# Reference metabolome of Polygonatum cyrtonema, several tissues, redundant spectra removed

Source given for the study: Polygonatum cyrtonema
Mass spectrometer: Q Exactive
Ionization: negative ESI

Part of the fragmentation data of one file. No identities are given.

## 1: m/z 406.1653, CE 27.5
+++ (> 50 %): [143.0453	128.0343	406.1653	272.0888	254.0782]
++ (15–50 %): [179.0456	74.0235	210.0880	99.0552	133.0682]
+ (≤ 15 %): [388.1550	58.0285	86.0235	146.0449	135.0555	167.0820	277.1227	153.0660	197.0564	101.0708	127.0504	87.0552	167.0457	125.0346	166.0978	145.0607	102.0550	141.0657	82.0285	109.0399	255.0814	273.0918	171.0406	185.0568	112.0393	170.0327]

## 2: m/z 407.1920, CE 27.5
+++ (> 50 %): [59.0125	101.0232	71.0125	163.0603]
++ (15–50 %): [89.0232	205.0712	73.0282	103.0389	119.0339	85.0282	143.0340]
+ (≤ 15 %): [131.0339	87.0076	113.0234	145.0496	115.0390	72.9918	407.1916	58.0047	83.0126	179.0552	125.0234	57.0331	87.0441	99.0438	95.0128	69.0333	127.0392	161.0444]

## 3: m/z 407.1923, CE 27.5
+++ (> 50 %): [57.0333	59.0125	99.0440]
++ (15–50 %): [101.0233	263.1502	125.0235	71.0126	209.0813]
+ (≤ 15 %): [85.0284	161.0448	73.0281	113.0232	61.9870	377.1889	83.0125	129.1022	89.0231	74.0235	99.0080	165.0919	362.0113	366.2909	111.0079	288.0813	69.9120]

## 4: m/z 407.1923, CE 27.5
+++ (> 50 %): [57.0332	59.0125	99.0440]
++ (15–50 %): [101.0232	263.1498	125.0234	71.0125]
+ (≤ 15 %): [100.0393	85.0281	113.0233	73.0282	161.0448	83.0126	407.1922	264.1527	89.0232	99.0077	58.0366]

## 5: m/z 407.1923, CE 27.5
+++ (> 50 %): [57.0332	59.0125	99.0440]
++ (15–50 %): [171.1019	101.0233	263.1500	125.0235]
+ (≤ 15 %): [71.0125	85.0283	113.0235	83.0126	73.0281	161.0445	253.0927	99.0078	407.1864]

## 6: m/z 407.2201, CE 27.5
+++ (> 50 %): [78.9577	152.9949	171.0055]
+ (≤ 15 %): [96.9684	407.2189]

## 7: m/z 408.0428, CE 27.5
+++ (> 50 %): [96.9589	95.9511]
++ (15–50 %): [74.9897	408.0429	79.9561]
+ (≤ 15 %): [59.0124	166.0320	80.9639	85.0279	101.0234	259.0134]

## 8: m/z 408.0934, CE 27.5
+++ (> 50 %): [220.0610	176.0710	135.0442	158.0603]
++ (15–50 %): [111.0078	121.0286	202.0507	205.0347	72.9918]
+ (≤ 15 %): [98.0236	179.0343	134.0601	149.0596	173.0086	147.0442	143.0337	131.0493	177.0742	107.0490	169.0134	154.9978	220.0394	221.0644	175.0390	132.0444	187.0244	71.0127	67.0179	83.0126	178.0506	85.0282	358.6635	121.0653	73.0283	91.0543	134.0363]

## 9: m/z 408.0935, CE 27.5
+++ (> 50 %): [220.0613	176.0711	135.0442	111.0077	158.0601]
++ (15–50 %): [121.0284	202.0507	205.0351	72.9919	149.0602	98.0237	71.0127	173.0077]
+ (≤ 15 %): [134.0599	147.0442	131.0490	179.0344	143.0335	154.9976	169.0134	132.0446	221.0643	99.0076	83.0127	148.9741	107.0493	175.0403	101.0235	130.0656]

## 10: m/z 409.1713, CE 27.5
+++ (> 50 %): [57.0332	59.0125	99.0440	265.1291]
++ (15–50 %): [101.0232	125.0234	71.0125	111.0076	161.0446]
+ (≤ 15 %): [85.0281	173.0085	113.0234	307.1404	73.0282	89.0232	247.1185	266.1321	374.1413	99.0073	72.9916	191.0187	265.1008	143.0339	83.0127	87.0073	129.0183	154.9971	147.0450	289.1208	102.0269	231.0868]

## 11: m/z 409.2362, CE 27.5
+++ (> 50 %): [152.9950	78.9578]
+ (≤ 15 %): [409.2365	241.2170	96.9685	171.0058]

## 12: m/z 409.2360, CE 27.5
+++ (> 50 %): [152.9949	78.9578]
+ (≤ 15 %): [409.2364	96.9684	171.0059	255.2329	150.9793]

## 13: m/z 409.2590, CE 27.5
+++ (> 50 %): [152.9949	277.2172	78.9578]
++ (15–50 %): [241.2169]
+ (≤ 15 %): [278.2205	96.9684	171.0052	153.9983	59.0124	73.0282	131.0338]

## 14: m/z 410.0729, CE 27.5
+++ (> 50 %): [111.0077	173.0084]
++ (15–50 %): [154.9977]
+ (≤ 15 %): [85.0283	72.9918	192.0657	236.0557	174.0549	129.0183	191.0186	83.0126	112.0108	147.0445	160.0398	165.0547	174.0115	151.0384	133.1014	55.9409	191.0341	340.8403]

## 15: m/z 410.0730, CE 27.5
+++ (> 50 %): [111.0077	173.0084]
++ (15–50 %): [154.9978]
+ (≤ 15 %): [85.0282	191.0193	72.9919	236.0556	129.0184	174.0553	147.0445	192.0666	231.0873	112.0110	83.0125	59.0125	99.0076	151.0390	67.0177	73.0283	101.0232	119.0494	165.0551	87.0074]

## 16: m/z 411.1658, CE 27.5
+++ (> 50 %): [205.1228	161.1328	249.1127]
++ (15–50 %): [59.0125	71.0126	89.0232	187.1122	113.0234	229.1226	101.0234]
+ (≤ 15 %): [61.9869	206.1264	119.0341	231.1028	85.0283	250.1171	162.1369	291.1232	179.0557	99.0442	247.1325	100.0391	185.1324	95.0124	57.0330	83.0123	172.0864	356.7207	157.0648	278.9282	163.0740]

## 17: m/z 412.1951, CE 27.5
+++ (> 50 %): [61.9871]
+ (≤ 15 %): [412.1941	327.2180]

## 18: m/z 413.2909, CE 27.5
+++ (> 50 %): [59.0125]
+ (≤ 15 %): [71.2896	63.9067	127.7014	74.1473	97.6710	121.2454]

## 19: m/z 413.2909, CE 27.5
+++ (> 50 %): [59.0125]
+ (≤ 15 %): [188.1241	187.2358	236.9631	74.0204	84.0490	148.1566]

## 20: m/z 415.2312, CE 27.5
+++ (> 50 %): [337.2174	77.0054]
++ (15–50 %): [338.2206]
+ (≤ 15 %): [415.2311	74.9897	163.1119	187.1116	309.2222]

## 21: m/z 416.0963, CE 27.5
+++ (> 50 %): [87.0075	89.0232	71.0125	59.0125	75.0075	113.0234]
++ (15–50 %): [98.0235	101.0233	110.0236	68.0128	141.0185	380.1190	94.0289	134.0238	179.0551	182.0451	72.9918	119.0341	164.0344	129.0183	122.0235	85.0282	111.0079	152.0343	416.0970	125.0232	161.0443	362.1087	99.0078]
+ (≤ 15 %): [73.0284	90.0337	140.0343	61.9870	117.0182	143.0344	159.0283]

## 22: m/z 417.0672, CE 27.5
+++ (> 50 %): [111.0076	72.9919]
++ (15–50 %): [123.0442	121.0287	167.0338	93.0334	173.0079	205.0350	109.0282	149.0233	137.0235	139.0388	123.0078	125.0234	185.0714	85.0284]
+ (≤ 15 %): [95.0489	95.0125	154.9972	83.0127	111.0439	143.0339	169.0142	67.0176	108.0210	71.0123	236.2023	360.1917	81.0331	97.0794]

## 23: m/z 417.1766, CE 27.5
+++ (> 50 %): [59.0125]
++ (15–50 %): [71.0125	89.0232	357.1555	161.0447	111.0077	101.0233]
+ (≤ 15 %): [113.0234	119.0339	85.0283	179.0553	173.0083	73.0281	177.0912	143.0335	72.9917	75.0074	154.9978	83.0126	58.0047	95.0128	256.1172]

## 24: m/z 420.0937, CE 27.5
+++ (> 50 %): [238.0354	100.0393	111.0076	136.0030	136.9871]
++ (15–50 %): [150.0554	137.0232]
+ (≤ 15 %): [71.0125	64.0178	72.9918	173.0082	110.0236	59.0124	65.0018	93.0333	119.0489	194.0449	239.0379	154.9976	94.0284	122.0600	164.0341	163.0387	72.0077	85.0283	256.0458	57.0331	112.0109	184.0614	138.0552	132.0442	274.0561	101.0233	124.0753	212.0556	83.0126]

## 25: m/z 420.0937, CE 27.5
+++ (> 50 %): [238.0354	136.0030]
++ (15–50 %): [136.9871	111.0077	100.0393	150.0553]
+ (≤ 15 %): [137.0234	64.0180	65.0020	173.0083	274.0572	61.9869	72.9918	239.0391	110.0237	194.0451	122.0601	71.0125	93.0335	256.0466	119.0494	94.0289	59.0127	163.0392	164.0340	154.9972	184.0610	168.0658	85.0283]

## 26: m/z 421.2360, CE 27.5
+++ (> 50 %): [185.0213	110.9841]
++ (15–50 %): [78.9577	253.2170]
+ (≤ 15 %): [152.9946	167.0108	254.2208	421.2342]

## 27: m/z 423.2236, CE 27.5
+++ (> 50 %): [291.1813	423.2235	101.0232	71.0125]
++ (15–50 %): [59.0125	73.0282	85.0283	113.0233	161.0447]
+ (≤ 15 %): [99.0077	83.0126	89.0232	292.1844	87.0076	55.0176	125.0232	57.0333	131.0340	143.0341	72.9918	95.0127	233.0667	159.0292	58.0047	341.1093	111.0076	61.9869	75.0075	97.0283]

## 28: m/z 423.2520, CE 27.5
+++ (> 50 %): [255.2328]
+ (≤ 15 %): [423.2515	256.2363	78.9578	110.9843	167.0108	185.0212]

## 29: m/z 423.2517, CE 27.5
+++ (> 50 %): [255.2328]
+ (≤ 15 %): [423.2518	256.2362	78.9578	167.0105	110.9842	185.0210]

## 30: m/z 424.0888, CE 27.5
+++ (> 50 %): [236.0562	147.0443	72.9919	174.0552	111.0077	165.0549]
++ (15–50 %): [205.0347	192.0662	135.0443	119.0493	173.0086	218.0453]
+ (≤ 15 %): [162.0552	151.0390	133.0282	137.0233	109.0285	154.9977	209.0446	121.0292	137.0598	191.0344	134.0358	178.0260	85.0281	160.0390	143.0341	83.0127	107.0493	65.9971	177.0188	237.0592	123.0442	173.0209	148.0382	148.0485]
